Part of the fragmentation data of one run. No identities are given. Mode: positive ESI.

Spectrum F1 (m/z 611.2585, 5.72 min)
[285.2421, 1.000 / 155.0101, 0.335 / 286.2443, 0.293 / 229.0488, 0.074 / 234.9772, 0.066 / 421.2346, 0.052 / 211.0376, 0.051 / 136.9985, 0.040]

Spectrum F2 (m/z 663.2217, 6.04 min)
[571.1747, 1.000 / 308.9431, 0.610 / 364.9716, 0.522 / 290.9323, 0.412 / 437.1927, 0.343 / 572.1785, 0.258 / 382.9771, 0.247 / 589.1805, 0.240 / 234.9090, 0.224 / 136.9342, 0.220 / 346.9596, 0.220 / 365.9969, 0.199 / 515.1549, 0.198 / 365.9736, 0.195 / 228.9765, 0.193 / 459.0659, 0.160 / 438.2007, 0.157 / 309.9467, 0.140]

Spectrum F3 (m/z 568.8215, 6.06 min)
[272.1734, 1.000 / 255.1434, 0.966 / 158.0934, 0.912 / 159.0909, 0.824 / 273.1700, 0.724 / 144.0813, 0.611 / 385.2586, 0.598 / 257.0795, 0.531 / 335.2540, 0.519 / 110.0711, 0.506 / 239.0658, 0.502 / 351.0760, 0.502 / 386.2692, 0.452 / 129.1057, 0.418 / 437.1985, 0.389 / 182.0998, 0.381 / 445.0516, 0.381 / 337.1556, 0.368]

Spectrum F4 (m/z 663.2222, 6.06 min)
[364.9720, 1.000 / 571.1755, 0.922 / 308.9442, 0.672 / 290.9340, 0.398 / 438.1959, 0.389 / 437.1927, 0.387 / 270.9277, 0.276 / 572.1710, 0.269 / 272.9219, 0.241 / 346.9620, 0.215 / 312.2587, 0.203 / 365.9638, 0.192 / 326.9556, 0.169 / 382.9827, 0.162 / 589.1786, 0.162 / 252.9186, 0.155 / 459.0745, 0.134 / 85.0782, 0.132]

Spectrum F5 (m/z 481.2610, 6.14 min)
[481.2638, 1.000 / 172.0974, 0.119 / 285.2372, 0.115 / 169.0473, 0.090 / 202.1192, 0.083 / 270.9261, 0.083 / 286.1411, 0.081 / 156.0065, 0.078 / 262.0793, 0.076 / 107.0563, 0.075 / 261.9023, 0.075 / 109.0980, 0.074 / 136.0750, 0.074 / 409.6861, 0.074 / 479.3281, 0.074 / 353.1352, 0.073 / 343.2136, 0.072 / 421.2903, 0.072]

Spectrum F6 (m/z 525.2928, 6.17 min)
[525.2850, 1.000 / 105.0379, 0.125 / 85.0928, 0.103 / 393.6593, 0.099 / 140.1112, 0.098 / 175.1216, 0.098 / 255.1425, 0.098 / 282.0967, 0.098 / 239.0679, 0.095 / 374.1763, 0.095 / 292.1133, 0.094 / 170.0877, 0.091 / 241.9564, 0.091 / 377.9410, 0.091 / 110.0739, 0.090 / 159.0944, 0.089 / 195.1185, 0.089 / 203.1434, 0.088]

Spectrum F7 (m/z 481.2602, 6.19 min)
[481.2611, 1.000 / 312.2887, 0.908 / 313.2901, 0.161 / 186.1129, 0.151 / 254.0933, 0.128 / 87.0476, 0.117 / 375.2137, 0.099 / 353.9310, 0.095 / 190.1287, 0.094 / 91.0561, 0.091 / 145.1654, 0.091 / 211.0642, 0.091 / 161.0594, 0.090 / 174.0615, 0.090 / 296.1275, 0.089 / 302.3598, 0.089 / 172.0982, 0.087 / 203.1490, 0.087]

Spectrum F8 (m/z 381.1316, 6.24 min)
[381.1296, 1.000 / 219.1782, 0.123 / 158.0892, 0.107 / 211.0964, 0.102 / 139.0547, 0.086 / 271.0702, 0.083 / 319.0497, 0.082 / 84.0838, 0.081 / 159.0128, 0.077 / 153.1276, 0.075 / 100.0742, 0.068 / 115.0553, 0.068 / 153.8344, 0.068 / 313.1908, 0.068 / 365.3195, 0.068 / 168.0436, 0.067 / 214.1195, 0.067 / 328.7894, 0.066]

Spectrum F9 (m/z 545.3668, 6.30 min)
[545.3634, 1.000 / 503.3320, 0.084 / 105.0726, 0.055 / 491.5912, 0.048 / 108.0809, 0.040 / 335.2142, 0.039 / 369.0977, 0.039 / 186.1186, 0.037 / 225.0952, 0.037 / 448.0302, 0.037 / 476.7552, 0.037 / 133.1024, 0.037 / 193.0610, 0.037 / 203.1095, 0.036 / 211.0817, 0.035 / 218.0199, 0.035 / 263.1456, 0.035 / 390.4047, 0.035]

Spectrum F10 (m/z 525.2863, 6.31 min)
[525.2890, 1.000 / 354.1632, 0.134 / 173.0992, 0.105 / 172.0946, 0.089 / 145.0602, 0.083 / 110.0740, 0.082 / 452.2771, 0.077 / 86.0970, 0.073 / 299.1747, 0.073 / 500.2473, 0.073 / 339.1548, 0.071 / 130.0724, 0.070 / 159.0952, 0.069 / 347.1023, 0.069 / 392.1230, 0.069 / 357.0872, 0.067 / 115.0892, 0.066 / 126.0947, 0.066]

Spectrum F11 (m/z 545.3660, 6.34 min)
[545.3639, 1.000 / 335.1490, 0.204 / 353.1621, 0.156 / 297.0915, 0.118 / 323.1564, 0.105 / 543.2529, 0.097 / 503.3163, 0.095 / 279.1900, 0.092 / 265.1738, 0.086 / 271.0856, 0.085 / 429.6550, 0.085 / 261.0797, 0.084 / 375.2143, 0.083 / 240.1399, 0.081 / 287.0566, 0.081 / 378.0420, 0.081 / 212.0923, 0.080 / 267.1137, 0.080]

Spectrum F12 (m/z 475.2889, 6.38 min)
[339.1604, 1.000 / 351.1581, 0.772 / 222.1029, 0.286 / 340.1640, 0.273 / 252.1785, 0.264 / 159.0896, 0.237 / 184.1122, 0.207 / 475.2859, 0.200 / 352.1639, 0.194 / 234.1060, 0.183 / 272.1717, 0.137 / 170.0619, 0.117 / 147.0791, 0.110 / 158.0930, 0.109 / 255.1491, 0.109 / 196.1154, 0.105 / 175.1172, 0.103 / 249.1801, 0.101]

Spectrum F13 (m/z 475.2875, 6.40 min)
[339.1593, 1.000 / 351.1605, 0.646 / 222.1035, 0.540 / 340.1642, 0.435 / 300.2601, 0.228 / 159.0909, 0.199 / 170.0973, 0.197 / 252.1731, 0.194 / 184.1118, 0.190 / 182.0971, 0.154 / 130.0649, 0.149 / 352.1621, 0.140 / 223.1046, 0.116 / 385.2566, 0.111 / 160.0924, 0.092 / 210.1264, 0.091 / 333.1458, 0.089 / 168.0777, 0.088]

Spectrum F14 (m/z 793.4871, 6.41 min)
[334.2515, 1.000 / 144.0811, 0.400 / 159.0915, 0.385 / 335.2564, 0.308 / 229.1550, 0.282 / 346.2538, 0.277 / 565.3401, 0.220 / 547.3277, 0.188 / 475.2493, 0.165 / 244.0985, 0.160 / 363.2861, 0.147 / 357.1718, 0.138 / 93.0703, 0.123 / 149.1297, 0.120 / 347.2551, 0.114 / 361.1451, 0.114 / 128.0668, 0.112 / 154.9680, 0.112]

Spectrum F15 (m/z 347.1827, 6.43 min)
[347.1844, 1.000 / 291.1255, 0.181 / 95.0870, 0.127 / 175.0718, 0.124 / 105.0359, 0.113 / 180.9686, 0.099 / 181.0795, 0.098 / 147.1197, 0.097 / 123.0773, 0.095 / 186.9280, 0.095 / 222.0981, 0.094 / 286.1815, 0.094 / 149.0224, 0.091 / 165.0625, 0.091 / 229.9275, 0.091 / 307.0793, 0.091 / 162.0931, 0.090 / 176.0738, 0.090]

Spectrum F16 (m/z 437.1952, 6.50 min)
[437.1928, 1.000 / 169.0682, 0.179 / 177.1676, 0.169 / 406.8350, 0.167 / 188.9296, 0.162 / 371.2257, 0.162 / 168.9829, 0.160 / 227.1181, 0.160 / 282.8457, 0.160 / 296.2392, 0.160 / 359.1491, 0.160 / 142.0760, 0.155 / 209.0435, 0.155 / 113.9768, 0.153 / 166.0653, 0.153 / 167.0787, 0.151 / 329.0923, 0.151 / 332.0197, 0.151]

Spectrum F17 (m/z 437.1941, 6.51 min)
[266.0626, 1.000 / 97.9716, 0.813 / 91.0525, 0.780 / 130.0646, 0.658 / 372.1751, 0.650 / 435.2773, 0.650 / 137.0997, 0.642 / 140.0645, 0.626 / 369.1365, 0.626 / 386.1320, 0.626 / 147.1074, 0.602 / 172.0988, 0.585 / 421.2112, 0.577 / 243.0869, 0.569 / 182.9853, 0.561 / 240.9253, 0.544 / 295.1898, 0.536 / 307.0692, 0.528]

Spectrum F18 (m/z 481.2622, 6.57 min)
[481.2607, 1.000 / 340.3200, 0.202 / 172.0983, 0.103 / 135.1184, 0.092 / 311.2530, 0.086 / 356.1869, 0.086 / 249.1116, 0.085 / 161.0927, 0.082 / 191.0861, 0.081 / 247.0202, 0.081 / 265.1426, 0.077 / 273.0532, 0.074 / 400.0000, 0.073 / 182.1393, 0.072 / 244.0921, 0.072 / 305.1426, 0.071 / 102.8978, 0.070 / 130.0655, 0.070]

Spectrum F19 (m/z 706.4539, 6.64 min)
[334.2536, 1.000 / 144.0824, 0.775 / 229.1558, 0.566 / 335.2565, 0.495 / 274.1191, 0.392 / 116.0719, 0.368 / 246.1197, 0.331 / 270.1433, 0.318 / 478.3095, 0.307 / 450.3141, 0.239 / 210.1279, 0.209 / 387.2032, 0.196 / 130.0651, 0.181 / 135.1163, 0.170 / 275.1218, 0.170 / 704.3864, 0.151 / 189.1639, 0.148 / 320.2390, 0.148]

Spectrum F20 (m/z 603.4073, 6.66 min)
[603.4112, 1.000 / 310.2733, 0.107 / 303.0423, 0.084 / 290.0693, 0.083 / 303.1288, 0.080 / 311.0640, 0.080 / 355.0439, 0.080 / 119.0837, 0.077 / 129.1243, 0.077 / 305.2158, 0.074 / 378.1743, 0.074 / 299.2031, 0.073 / 359.2513, 0.073 / 271.1353, 0.072 / 601.3029, 0.072 / 130.0906, 0.071 / 275.0839, 0.071 / 596.0598, 0.071]

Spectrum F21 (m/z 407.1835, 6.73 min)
[407.1842, 1.000 / 296.1508, 0.583 / 391.1871, 0.187 / 191.1069, 0.172 / 297.1603, 0.162 / 175.0087, 0.151 / 127.0364, 0.141 / 154.9978, 0.130 / 123.0487, 0.129 / 163.1132, 0.127 / 185.1129, 0.125 / 365.9922, 0.125 / 271.8816, 0.123 / 130.0881, 0.120 / 235.1778, 0.120 / 368.6858, 0.118 / 79.8815, 0.116 / 227.1630, 0.114]

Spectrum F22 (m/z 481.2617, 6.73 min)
[481.2639, 1.000 / 172.0942, 0.140 / 209.1054, 0.089 / 183.1869, 0.082 / 425.1512, 0.077 / 169.1353, 0.068 / 188.0753, 0.068 / 267.0556, 0.068 / 310.1035, 0.068 / 296.1399, 0.067 / 203.0843, 0.066 / 236.1188, 0.065 / 341.1808, 0.065 / 87.0420, 0.064 / 437.2493, 0.064 / 136.9414, 0.063 / 157.0861, 0.063 / 225.1165, 0.063]

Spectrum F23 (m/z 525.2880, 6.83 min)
[525.2928, 1.000 / 312.1714, 0.126 / 51.9100, 0.091 / 137.0672, 0.091 / 437.2055, 0.090 / 84.9593, 0.085 / 523.2842, 0.080 / 130.0882, 0.079 / 184.1138, 0.079 / 245.1337, 0.077 / 347.1586, 0.075 / 144.0662, 0.074 / 334.2112, 0.074 / 345.1467, 0.074 / 173.0971, 0.073 / 387.7197, 0.073 / 440.7357, 0.073 / 451.5048, 0.073]

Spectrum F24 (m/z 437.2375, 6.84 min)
[437.2383, 1.000 / 185.0813, 0.158 / 158.0919, 0.133 / 96.0432, 0.103 / 206.1326, 0.100 / 245.1430, 0.100 / 196.0420, 0.094 / 221.0481, 0.091 / 193.1250, 0.088 / 152.9728, 0.087 / 273.1584, 0.087 / 391.1617, 0.085 / 107.0874, 0.084 / 186.9649, 0.084 / 239.0931, 0.084 / 248.1180, 0.084 / 254.1853, 0.084 / 302.2190, 0.084]

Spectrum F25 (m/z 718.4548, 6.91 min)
[334.2527, 1.000 / 144.0802, 0.731 / 195.0039, 0.509 / 335.2552, 0.347 / 198.1293, 0.336 / 286.1230, 0.266 / 258.1227, 0.184 / 199.0893, 0.172 / 229.1514, 0.167 / 203.1828, 0.162 / 130.0647, 0.159 / 135.1191, 0.158 / 116.0743, 0.154 / 210.1281, 0.140 / 282.1470, 0.116 / 224.1449, 0.108 / 367.3586, 0.106 / 422.2296, 0.103]

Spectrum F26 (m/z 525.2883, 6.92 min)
[525.2894, 1.000 / 256.2268, 0.132 / 312.1826, 0.121 / 379.1908, 0.120 / 223.1472, 0.111 / 90.0612, 0.106 / 172.1014, 0.105 / 309.1905, 0.104 / 110.0720, 0.083 / 437.1951, 0.081 / 353.2102, 0.079 / 323.1654, 0.078 / 338.2640, 0.078 / 409.1675, 0.078 / 269.1585, 0.076 / 319.1968, 0.075 / 432.1969, 0.075 / 436.2480, 0.075]

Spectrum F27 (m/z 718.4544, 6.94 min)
[334.2527, 1.000 / 144.0820, 0.715 / 195.0029, 0.360 / 335.2547, 0.338 / 130.0629, 0.253 / 135.1140, 0.236 / 286.1201, 0.185 / 258.1278, 0.160 / 462.3156, 0.151 / 229.1540, 0.123 / 523.4771, 0.119 / 400.1986, 0.116 / 230.1558, 0.107 / 551.4941, 0.102 / 85.0967, 0.098 / 348.2666, 0.097 / 212.8676, 0.086 / 224.1410, 0.086]

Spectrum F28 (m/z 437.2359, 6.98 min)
[437.2358, 1.000 / 97.9973, 0.107 / 298.8419, 0.096 / 195.0360, 0.092 / 435.2029, 0.092 / 249.1587, 0.091 / 371.1921, 0.090 / 158.0819, 0.086 / 252.1358, 0.086 / 167.0814, 0.085 / 229.1583, 0.083 / 243.1357, 0.081 / 59.0687, 0.077 / 94.0780, 0.077 / 164.9173, 0.077 / 195.0052, 0.074 / 292.1345, 0.074 / 225.1221, 0.071]

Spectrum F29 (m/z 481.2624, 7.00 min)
[481.2628, 1.000 / 254.1055, 0.101 / 479.2602, 0.090 / 141.0002, 0.089 / 347.1958, 0.088 / 158.0928, 0.085 / 310.2510, 0.082 / 263.2028, 0.071 / 372.8162, 0.069 / 141.0970, 0.064 / 386.1558, 0.061 / 206.1241, 0.060 / 179.1073, 0.058 / 147.0689, 0.057 / 308.3666, 0.056 / 230.1933, 0.055 / 247.0922, 0.055 / 255.0735, 0.055]

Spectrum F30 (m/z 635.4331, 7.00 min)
[635.4338, 1.000 / 365.1318, 0.218 / 366.1311, 0.121 / 313.2745, 0.100 / 419.1911, 0.084 / 97.1040, 0.082 / 109.0526, 0.079 / 245.1400, 0.079 / 328.2854, 0.076 / 380.8267, 0.073 / 595.6519, 0.071 / 229.1595, 0.062 / 463.7002, 0.062 / 226.9865, 0.061 / 271.1123, 0.061 / 305.2226, 0.061 / 337.1687, 0.060 / 277.1516, 0.059]

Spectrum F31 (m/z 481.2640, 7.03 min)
[481.2626, 1.000 / 149.1397, 0.090 / 362.2414, 0.088 / 133.0880, 0.065 / 211.1487, 0.065 / 252.9193, 0.065 / 243.1002, 0.064 / 254.1030, 0.064 / 249.8087, 0.061 / 132.9813, 0.060 / 148.1170, 0.060 / 315.8148, 0.059 / 151.0759, 0.058 / 166.1193, 0.057 / 154.0738, 0.056 / 311.2602, 0.056 / 350.8165, 0.056 / 418.8347, 0.056]

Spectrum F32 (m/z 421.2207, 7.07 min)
[421.2223, 1.000 / 419.1794, 0.121 / 119.0924, 0.100 / 316.0304, 0.100 / 228.9812, 0.096 / 244.9534, 0.094 / 154.9424, 0.092 / 330.1826, 0.090 / 115.0853, 0.089 / 154.0368, 0.089 / 333.1693, 0.089 / 370.2109, 0.089 / 254.8546, 0.086 / 266.0889, 0.086 / 339.1829, 0.085 / 363.1917, 0.083 / 360.1901, 0.082 / 129.9727, 0.081]

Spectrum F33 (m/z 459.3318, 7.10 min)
[459.3300, 1.000 / 172.0922, 0.040 / 457.3251, 0.034 / 313.0267, 0.033 / 342.2761, 0.033 / 228.1681, 0.033 / 453.9073, 0.032 / 420.1620, 0.032 / 305.2747, 0.031 / 351.1927, 0.031 / 180.1543, 0.030 / 193.9768, 0.030 / 276.9034, 0.029 / 403.2629, 0.028 / 299.2236, 0.028 / 133.0844, 0.027 / 234.1520, 0.027 / 249.1174, 0.027]

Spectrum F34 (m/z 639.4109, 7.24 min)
[639.4066, 1.000 / 301.1547, 0.104 / 363.2346, 0.099 / 179.1154, 0.097 / 406.2567, 0.095 / 332.0638, 0.091 / 313.2725, 0.089 / 317.9276, 0.089 / 155.0099, 0.087 / 151.0760, 0.083 / 637.1970, 0.080 / 158.9681, 0.079 / 324.9340, 0.079 / 230.0759, 0.077 / 304.0156, 0.076 / 137.1302, 0.075 / 287.0305, 0.075 / 291.0114, 0.075]

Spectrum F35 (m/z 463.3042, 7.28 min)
[463.3040, 1.000 / 156.0722, 0.107 / 377.1940, 0.062 / 199.1059, 0.042 / 378.1864, 0.042 / 425.3445, 0.037 / 283.2809, 0.037 / 385.2503, 0.035 / 99.0866, 0.032 / 234.1125, 0.031 / 298.2445, 0.031 / 402.3215, 0.031 / 159.0306, 0.030 / 233.1038, 0.030 / 337.1646, 0.030 / 379.7144, 0.030 / 454.4540, 0.030 / 178.9637, 0.030]

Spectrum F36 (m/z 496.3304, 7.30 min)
[496.3277, 1.000 / 276.1626, 0.146 / 479.2501, 0.139 / 194.0793, 0.132 / 148.0760, 0.102 / 494.3334, 0.094 / 187.0383, 0.086 / 186.1193, 0.085 / 249.1181, 0.083 / 231.0960, 0.081 / 225.0978, 0.076 / 149.0330, 0.073 / 266.1083, 0.073 / 410.2065, 0.073 / 150.1309, 0.072 / 226.9493, 0.072 / 297.2601, 0.072 / 331.2215, 0.071]

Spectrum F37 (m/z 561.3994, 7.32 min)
[561.3992, 1.000 / 254.1001, 0.081 / 380.4703, 0.062 / 268.1260, 0.058 / 106.9477, 0.052 / 320.9189, 0.051 / 249.1339, 0.050 / 303.1913, 0.050 / 202.1086, 0.049 / 322.1914, 0.049 / 231.1173, 0.048 / 338.9050, 0.048 / 103.0493, 0.047 / 110.0743, 0.046 / 327.2305, 0.046 / 343.2184, 0.046 / 212.0539, 0.045 / 214.8885, 0.045]

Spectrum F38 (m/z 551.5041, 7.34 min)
[551.5052, 1.000 / 95.0864, 0.353 / 123.1157, 0.322 / 492.2990, 0.236 / 240.1212, 0.228 / 323.2556, 0.222 / 292.2368, 0.216 / 486.2790, 0.214 / 325.1849, 0.208 / 336.1259, 0.197 / 417.3435, 0.197 / 287.1606, 0.194 / 109.0984, 0.191 / 151.1489, 0.188 / 365.9551, 0.188 / 147.1125, 0.185 / 158.9631, 0.185 / 95.1067, 0.182]

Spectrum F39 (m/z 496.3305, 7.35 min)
[496.3281, 1.000 / 212.0858, 0.198 / 437.2274, 0.172 / 276.1635, 0.156 / 123.1218, 0.139 / 483.4120, 0.138 / 87.0462, 0.136 / 151.1151, 0.134 / 264.9392, 0.130 / 347.1369, 0.128 / 407.0645, 0.123 / 301.1441, 0.121 / 447.2923, 0.121 / 228.0992, 0.117 / 449.8387, 0.117 / 89.0625, 0.116 / 380.1680, 0.116 / 411.0930, 0.116]

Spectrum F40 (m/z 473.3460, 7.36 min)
[473.3432, 1.000 / 173.1323, 0.150 / 305.1581, 0.105 / 471.2945, 0.105 / 302.1434, 0.094 / 172.0950, 0.093 / 363.1896, 0.081 / 255.2084, 0.073 / 416.2829, 0.071 / 161.1031, 0.068 / 198.1353, 0.064 / 157.1206, 0.063 / 121.1032, 0.061 / 288.0114, 0.058 / 184.0655, 0.056 / 123.1174, 0.055 / 101.0573, 0.055 / 115.1003, 0.055]

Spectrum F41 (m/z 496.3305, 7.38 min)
[496.3322, 1.000 / 172.0983, 0.249 / 276.1598, 0.204 / 447.2916, 0.196 / 158.0802, 0.193 / 327.2888, 0.175 / 437.2406, 0.159 / 493.2753, 0.155 / 197.1311, 0.148 / 479.2451, 0.148 / 223.1637, 0.135 / 211.1373, 0.132 / 266.1377, 0.128 / 213.1670, 0.124 / 243.1804, 0.124 / 230.1242, 0.121 / 253.1156, 0.121 / 273.1284, 0.121]

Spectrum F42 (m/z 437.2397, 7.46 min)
[437.2358, 1.000 / 343.2354, 0.194 / 371.1898, 0.135 / 141.0737, 0.109 / 219.1054, 0.107 / 201.0449, 0.097 / 109.1027, 0.092 / 172.1153, 0.092 / 252.1301, 0.092 / 274.9789, 0.092 / 269.0874, 0.086 / 365.2106, 0.085 / 196.1761, 0.084 / 197.1295, 0.084 / 201.0224, 0.084 / 273.1000, 0.084 / 304.1754, 0.084 / 328.1925, 0.084]

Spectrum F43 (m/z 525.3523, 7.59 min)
[525.3517, 1.000 / 523.4733, 0.088 / 95.0835, 0.083 / 301.1540, 0.054 / 215.1264, 0.048 / 99.0818, 0.043 / 120.9896, 0.040 / 89.0608, 0.040 / 120.0817, 0.039 / 254.1053, 0.039 / 235.1696, 0.038 / 479.8093, 0.038 / 364.9448, 0.037 / 297.2312, 0.036 / 447.2944, 0.036 / 104.9977, 0.035 / 97.1042, 0.035 / 158.0798, 0.035]

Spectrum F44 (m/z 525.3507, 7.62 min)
[525.3530, 1.000 / 186.1084, 0.059 / 172.0965, 0.058 / 255.1568, 0.055 / 315.2296, 0.053 / 255.1120, 0.052 / 101.0614, 0.047 / 208.2190, 0.044 / 249.1139, 0.043 / 454.7815, 0.043 / 519.4954, 0.043 / 167.0897, 0.042 / 158.0824, 0.042 / 316.1125, 0.042 / 184.8947, 0.040 / 519.4351, 0.040 / 314.2018, 0.039 / 523.4814, 0.039]

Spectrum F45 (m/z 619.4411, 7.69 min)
[619.4403, 1.000 / 540.0135, 0.173 / 477.9957, 0.096 / 331.9540, 0.085 / 343.1933, 0.076 / 455.9936, 0.076 / 226.1852, 0.074 / 413.9794, 0.074 / 172.1064, 0.067 / 305.1263, 0.066 / 86.0606, 0.065 / 417.3116, 0.064 / 368.7942, 0.063 / 560.9668, 0.062 / 432.2278, 0.061 / 236.0087, 0.060 / 305.2825, 0.060 / 395.9596, 0.059]

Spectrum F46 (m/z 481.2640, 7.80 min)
[481.2646, 1.000 / 236.1254, 0.127 / 149.0943, 0.105 / 343.2217, 0.094 / 240.0847, 0.089 / 332.2094, 0.073 / 376.4185, 0.067 / 254.1576, 0.065 / 305.9568, 0.059 / 359.7913, 0.059 / 164.1045, 0.058 / 216.9248, 0.058 / 357.1493, 0.057 / 479.2668, 0.057 / 254.1103, 0.056 / 145.0538, 0.055 / 195.1364, 0.055 / 225.1134, 0.054]

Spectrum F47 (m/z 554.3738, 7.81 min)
[554.3726, 1.000 / 551.5082, 0.063 / 184.8892, 0.058 / 109.1000, 0.053 / 207.1360, 0.048 / 308.1525, 0.047 / 123.1175, 0.047 / 234.1589, 0.047 / 133.0870, 0.046 / 331.2063, 0.046 / 264.1612, 0.043 / 552.5102, 0.040 / 174.1385, 0.040 / 447.2928, 0.040 / 469.3463, 0.037 / 261.1435, 0.033 / 313.2011, 0.033 / 469.1619, 0.033]

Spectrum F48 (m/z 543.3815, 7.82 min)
[389.2568, 1.000 / 505.3358, 0.333 / 331.2131, 0.257 / 506.3564, 0.224 / 390.2545, 0.219 / 448.2904, 0.219 / 117.0900, 0.192 / 175.1350, 0.190 / 313.2002, 0.188 / 332.2086, 0.186 / 447.2920, 0.182 / 371.2379, 0.179 / 449.3038, 0.179 / 97.1100, 0.177 / 378.2356, 0.169 / 541.2819, 0.169 / 504.3239, 0.156 / 503.3175, 0.154]

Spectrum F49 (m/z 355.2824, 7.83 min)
[355.2827, 1.000 / 137.0931, 0.177 / 98.0487, 0.107 / 183.1042, 0.107 / 129.0770, 0.098 / 184.1547, 0.096 / 221.1078, 0.095 / 109.1034, 0.094 / 177.1232, 0.085 / 137.0617, 0.084 / 145.1060, 0.083 / 164.1043, 0.083 / 253.0810, 0.083 / 155.1072, 0.081 / 291.1100, 0.081 / 165.0944, 0.080 / 191.1746, 0.080 / 94.0686, 0.078]

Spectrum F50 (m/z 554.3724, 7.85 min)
[554.3725, 1.000 / 551.5071, 0.069 / 244.1339, 0.042 / 262.1470, 0.041 / 447.2850, 0.037 / 308.1489, 0.035 / 552.5083, 0.034 / 327.2230, 0.033 / 190.1601, 0.032 / 99.0808, 0.031 / 184.8858, 0.030 / 173.1366, 0.029 / 311.2592, 0.029 / 91.0547, 0.029 / 83.0846, 0.026 / 371.2527, 0.026 / 151.0811, 0.025 / 254.1511, 0.025]

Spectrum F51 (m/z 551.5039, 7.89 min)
[551.5067, 1.000 / 549.3404, 0.362 / 389.2516, 0.229 / 207.2159, 0.212 / 489.2993, 0.183 / 193.1280, 0.179 / 481.2708, 0.176 / 272.1282, 0.173 / 505.3439, 0.173 / 290.1384, 0.169 / 175.1471, 0.164 / 172.0976, 0.159 / 447.2944, 0.159 / 548.3267, 0.156 / 123.1180, 0.152 / 417.2785, 0.138 / 87.0425, 0.137 / 235.0169, 0.135]

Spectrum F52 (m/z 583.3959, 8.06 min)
[583.3928, 1.000 / 389.2601, 0.059 / 211.1000, 0.053 / 581.3333, 0.050 / 563.3777, 0.048 / 371.2321, 0.040 / 505.3244, 0.040 / 158.0801, 0.038 / 313.2037, 0.038 / 442.2371, 0.035 / 392.1807, 0.033 / 172.1036, 0.032 / 215.1573, 0.032 / 496.2198, 0.032 / 307.2214, 0.032 / 175.1363, 0.030 / 133.0876, 0.029 / 117.0925, 0.029]

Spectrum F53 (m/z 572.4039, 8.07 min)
[505.3367, 1.000 / 447.2958, 0.995 / 569.3138, 0.803 / 331.2123, 0.781 / 389.2518, 0.745 / 117.0899, 0.595 / 570.3268, 0.515 / 157.1243, 0.490 / 445.2778, 0.345 / 506.3334, 0.345 / 563.3788, 0.340 / 503.3111, 0.326 / 390.2454, 0.307 / 255.1581, 0.301 / 561.3665, 0.296 / 340.2220, 0.258 / 85.0330, 0.238 / 430.3211, 0.230]

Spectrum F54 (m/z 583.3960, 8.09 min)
[583.3933, 1.000 / 211.0961, 0.050 / 389.2504, 0.030 / 301.1497, 0.023 / 505.3237, 0.023 / 331.2162, 0.020 / 89.0619, 0.019 / 447.2917, 0.019 / 221.1170, 0.018 / 377.0476, 0.018 / 390.2544, 0.018 / 573.3846, 0.018 / 448.2433, 0.017 / 177.1122, 0.016 / 273.1621, 0.016 / 186.1173, 0.016 / 573.5322, 0.016 / 312.8766, 0.016]

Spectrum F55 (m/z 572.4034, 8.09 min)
[389.2513, 1.000 / 447.2953, 0.830 / 505.3367, 0.810 / 569.3172, 0.569 / 175.1340, 0.506 / 117.0919, 0.464 / 371.2420, 0.377 / 563.3791, 0.304 / 570.3205, 0.296 / 313.2006, 0.267 / 448.2907, 0.237 / 390.2562, 0.229 / 255.1530, 0.196 / 340.2101, 0.192 / 331.2097, 0.182 / 356.1847, 0.176 / 510.1852, 0.170 / 545.3700, 0.166]

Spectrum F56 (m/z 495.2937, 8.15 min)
[495.2939, 1.000 / 493.2810, 0.448 / 185.0831, 0.431 / 436.2728, 0.381 / 183.0650, 0.337 / 186.0819, 0.324 / 283.1757, 0.239 / 167.0740, 0.197 / 435.2756, 0.192 / 479.2442, 0.169 / 382.1468, 0.167 / 139.0786, 0.139 / 437.2346, 0.139 / 133.0872, 0.135 / 323.1519, 0.127 / 173.1119, 0.124 / 332.2057, 0.124 / 131.0676, 0.122]

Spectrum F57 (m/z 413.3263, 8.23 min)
[413.3232, 1.000 / 327.0797, 0.133 / 411.4783, 0.079 / 91.0528, 0.075 / 159.0686, 0.065 / 395.3079, 0.060 / 188.1003, 0.058 / 254.1923, 0.058 / 226.9362, 0.057 / 137.1322, 0.056 / 290.1714, 0.056 / 165.0901, 0.055 / 290.9067, 0.055 / 136.9288, 0.054 / 130.0304, 0.053 / 81.0694, 0.052 / 147.1175, 0.051 / 189.0132, 0.051]

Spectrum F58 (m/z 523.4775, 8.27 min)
[123.1179, 1.000 / 523.4739, 0.734 / 521.3106, 0.577 / 412.2090, 0.473 / 441.8029, 0.365 / 181.0929, 0.342 / 153.0695, 0.329 / 433.3288, 0.315 / 404.8473, 0.306 / 479.2796, 0.302 / 177.1105, 0.297 / 327.9486, 0.297 / 172.0948, 0.284 / 175.0926, 0.284 / 255.1034, 0.284 / 285.0045, 0.284 / 320.7458, 0.284 / 244.1681, 0.275]

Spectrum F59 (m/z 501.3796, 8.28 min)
[501.3803, 1.000 / 184.8919, 0.157 / 195.0640, 0.083 / 172.0990, 0.080 / 241.0715, 0.078 / 303.8401, 0.076 / 301.1410, 0.071 / 143.0881, 0.068 / 349.3343, 0.068 / 211.0660, 0.067 / 226.9578, 0.060 / 223.0625, 0.059 / 161.0558, 0.059 / 419.2967, 0.058 / 110.0581, 0.056 / 137.0607, 0.056 / 149.1016, 0.056 / 151.0375, 0.056]

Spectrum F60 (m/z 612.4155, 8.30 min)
[612.4158, 1.000 / 117.0938, 0.073 / 447.2953, 0.072 / 563.3782, 0.054 / 505.3376, 0.052 / 389.2559, 0.048 / 186.1198, 0.046 / 317.2130, 0.045 / 564.3690, 0.040 / 354.3040, 0.038 / 448.2982, 0.038 / 313.2018, 0.033 / 255.1634, 0.031 / 351.0153, 0.031 / 287.1425, 0.030 / 427.3902, 0.030 / 472.2668, 0.030 / 464.3186, 0.029]

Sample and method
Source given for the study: environmental samples
Mass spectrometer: maXis
Preparation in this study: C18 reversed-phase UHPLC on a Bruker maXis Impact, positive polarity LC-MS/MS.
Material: bacterial isolate
Setting: cave
Data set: Cave Bacteria Metabolic Profiling
